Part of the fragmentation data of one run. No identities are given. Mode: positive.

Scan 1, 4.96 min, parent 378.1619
113.0603/0.24;
131.0892/0.24;
225.1126/0.27;
298.1665/0.24;
319.1959/0.26;
322.1341/0.30;
339.1568/0.49;
356.0334/0.28;
360.1536/0.37;
378.1625/1.00

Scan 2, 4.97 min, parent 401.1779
171.1349/0.14;
240.2249/0.15;
270.2399/0.14;
275.1520/0.14;
284.1920/0.15;
360.1524/0.50;
378.1576/1.00;
379.1663/0.37;
380.1625/0.27;
396.1710/0.28

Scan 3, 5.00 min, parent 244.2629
107.9674/0.13;
123.1123/0.14;
135.0468/0.14;
169.9907/0.18;
170.0451/0.12;
197.9979/0.21;
199.0740/0.19;
205.1189/0.14;
226.1824/0.16;
244.2649/1.00

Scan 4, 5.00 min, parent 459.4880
90.9848/0.12;
201.0911/0.11;
212.2374/0.10;
228.2630/0.10;
230.2477/1.00;
231.2495/0.15;
361.1558/0.16;
375.2067/0.11;
380.1820/0.12;
459.4866/0.40

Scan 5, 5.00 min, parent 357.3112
135.1185/0.53;
189.1190/0.49;
254.2437/1.00;
255.2484/0.86;
274.0842/0.42;
278.1425/0.55;
336.1227/0.49;
342.1946/0.99;
355.2449/0.96;
357.3093/0.43

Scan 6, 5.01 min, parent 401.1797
162.0268/0.17;
317.1704/0.15;
360.1501/0.68;
360.2228/0.15;
361.1604/0.23;
378.1598/1.00;
379.1677/0.23;
380.1464/0.17;
396.1758/0.79;
399.2676/0.46

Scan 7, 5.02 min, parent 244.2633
88.9850/0.10;
97.1040/0.09;
109.1008/0.10;
135.0630/0.11;
195.0703/0.10;
199.8465/0.06;
217.1748/0.11;
226.2721/0.08;
240.2342/0.07;
244.2638/1.00

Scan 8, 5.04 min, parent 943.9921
228.2059/0.25;
295.1352/0.27;
343.0974/0.25;
439.1868/0.23;
462.3376/0.23;
598.2883/0.23;
704.4127/0.26;
706.3354/0.25;
897.7247/0.26;
943.9910/1.00

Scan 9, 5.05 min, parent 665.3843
240.9221/0.81;
315.1239/0.72;
344.2160/0.77;
382.3327/0.75;
412.1811/0.71;
534.0605/0.80;
603.3179/0.83;
620.6660/0.71;
662.2173/0.87;
663.3727/1.00

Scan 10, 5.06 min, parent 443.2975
81.9083/0.11;
225.1156/0.11;
248.0902/0.11;
284.1952/0.12;
297.1680/0.11;
360.1487/0.29;
378.1581/0.34;
379.1668/0.11;
380.1644/0.23;
443.2978/1.00

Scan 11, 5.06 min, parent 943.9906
309.0163/0.17;
341.2209/0.20;
366.1581/0.17;
387.3695/0.20;
503.3298/0.19;
765.5547/0.18;
797.2598/0.19;
802.4595/0.18;
920.4631/0.32;
943.9879/1.00

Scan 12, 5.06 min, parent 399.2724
100.8494/0.21;
137.1046/0.22;
211.1903/0.21;
360.1449/0.26;
364.7285/0.21;
378.1541/0.58;
379.1680/0.22;
397.1856/0.33;
397.2181/0.27;
399.2696/1.00

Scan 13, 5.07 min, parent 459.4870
115.0889/0.11;
165.0865/0.13;
207.1175/0.11;
229.1561/0.11;
230.2485/1.00;
230.2926/0.14;
275.1683/0.12;
281.1155/0.12;
445.3223/0.12;
459.4847/0.33

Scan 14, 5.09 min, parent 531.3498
219.1368/0.08;
238.1145/0.08;
249.1145/0.07;
291.1234/0.07;
445.1499/0.08;
464.1861/0.07;
489.2972/0.07;
512.1625/0.09;
529.3373/0.10;
531.3484/1.00

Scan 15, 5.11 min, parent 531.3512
200.0910/0.05;
241.1288/0.05;
342.2062/0.05;
457.7769/0.05;
459.9796/0.05;
499.6820/0.05;
504.2940/0.05;
520.0383/0.04;
529.2861/0.05;
531.3511/1.00

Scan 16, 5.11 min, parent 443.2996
149.1343/0.14;
249.1124/0.14;
284.1415/0.15;
296.1335/0.16;
307.2594/0.22;
329.1614/0.15;
399.2376/0.16;
400.8487/0.16;
418.2313/0.15;
443.2988/1.00

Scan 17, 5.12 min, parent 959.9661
577.3690/0.42;
647.4069/0.39;
784.4794/0.39;
792.9079/0.45;
830.9607/0.46;
899.5901/0.45;
935.5189/0.42;
955.2772/0.52;
956.6054/0.60;
959.9606/1.00

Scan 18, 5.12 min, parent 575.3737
135.0560/0.08;
199.0851/0.07;
227.1324/0.07;
241.0886/0.06;
243.1249/0.07;
378.1439/0.07;
393.2200/0.12;
439.7243/0.07;
573.3282/0.11;
575.3806/1.00

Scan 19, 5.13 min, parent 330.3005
119.0831/0.22;
265.2691/0.20;
269.1836/0.19;
287.1400/0.21;
294.2757/1.00;
294.3100/0.21;
310.1397/0.18;
312.2911/0.29;
328.2493/0.27;
330.2972/0.54

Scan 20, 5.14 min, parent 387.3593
160.0953/0.21;
207.0603/0.20;
255.1539/0.24;
268.2636/0.92;
376.1741/0.20;
381.2056/0.19;
385.1962/0.19;
385.2328/0.19;
385.7429/0.19;
387.3562/1.00

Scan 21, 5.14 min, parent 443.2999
160.0505/0.17;
295.1180/0.18;
308.2687/0.18;
313.9763/0.20;
321.0607/0.15;
338.3321/0.18;
409.3109/0.19;
437.2298/0.16;
441.2239/0.15;
443.2984/1.00

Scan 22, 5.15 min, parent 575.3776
102.0634/0.06;
117.0925/0.06;
281.1389/0.06;
417.7149/0.06;
427.2151/0.06;
450.2675/0.07;
463.2485/0.06;
474.3326/0.05;
573.3427/0.06;
575.3785/1.00

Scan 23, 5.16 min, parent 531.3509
119.0852/0.07;
227.1284/0.07;
284.1516/0.07;
296.1780/0.07;
347.1800/0.07;
370.1574/0.07;
381.2326/0.07;
414.1981/0.07;
508.7164/0.07;
531.3488/1.00

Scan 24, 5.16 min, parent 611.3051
211.0928/0.21;
230.1357/0.20;
329.2300/0.21;
423.2011/0.29;
471.3096/0.24;
546.3608/0.20;
570.3605/0.20;
602.1602/0.23;
609.3166/0.28;
611.3034/1.00

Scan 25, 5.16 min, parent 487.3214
111.0832/0.11;
153.0913/0.11;
185.0953/0.09;
225.0410/0.09;
252.1825/0.09;
254.1382/0.11;
265.8686/0.10;
350.9479/0.09;
484.3301/0.09;
487.3245/1.00

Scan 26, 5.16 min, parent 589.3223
115.9889/0.47;
125.0975/0.48;
213.1098/0.69;
227.1277/0.53;
397.2276/0.90;
401.2143/1.00;
415.2269/0.58;
483.9144/0.45;
587.3629/0.47;
587.4630/0.53

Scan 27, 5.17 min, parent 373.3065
153.9476/0.11;
175.1031/0.08;
189.2174/0.08;
254.2475/1.00;
255.2516/0.46;
316.1614/0.09;
331.9349/0.09;
340.0389/0.08;
355.0808/0.08;
373.3071/0.49

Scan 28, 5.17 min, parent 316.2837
98.1007/0.27;
111.0455/0.30;
116.1089/0.46;
117.1097/0.27;
243.0877/0.30;
254.2503/0.26;
260.0216/0.25;
263.0902/0.35;
280.1260/0.26;
316.2872/1.00

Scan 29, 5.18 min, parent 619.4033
107.0847/0.20;
137.0954/0.15;
151.1229/0.15;
193.1278/0.37;
342.3021/0.19;
480.2640/0.16;
568.1117/0.14;
599.0216/0.15;
600.3513/0.14;
619.4017/1.00

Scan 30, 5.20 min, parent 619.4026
209.0858/0.13;
235.1320/0.13;
259.1406/0.15;
287.1569/0.14;
292.1496/0.13;
400.2678/0.13;
414.3927/0.13;
519.2361/0.14;
535.5875/0.12;
619.3996/1.00

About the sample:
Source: Homo sapiens
MS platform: maXis
Study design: Skin molecules were sampled by swabbing the hands of volunteers and their mobile phones to test whether traces of a person can be detected on objects. Runs cover several hand samples per volunteer plus one phone sample.
Clinical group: healthy
Material: hand skin swab
Extract: ethanol-water (1:1)
Method: C18 reverse phase, ESI positive, maXis
Study: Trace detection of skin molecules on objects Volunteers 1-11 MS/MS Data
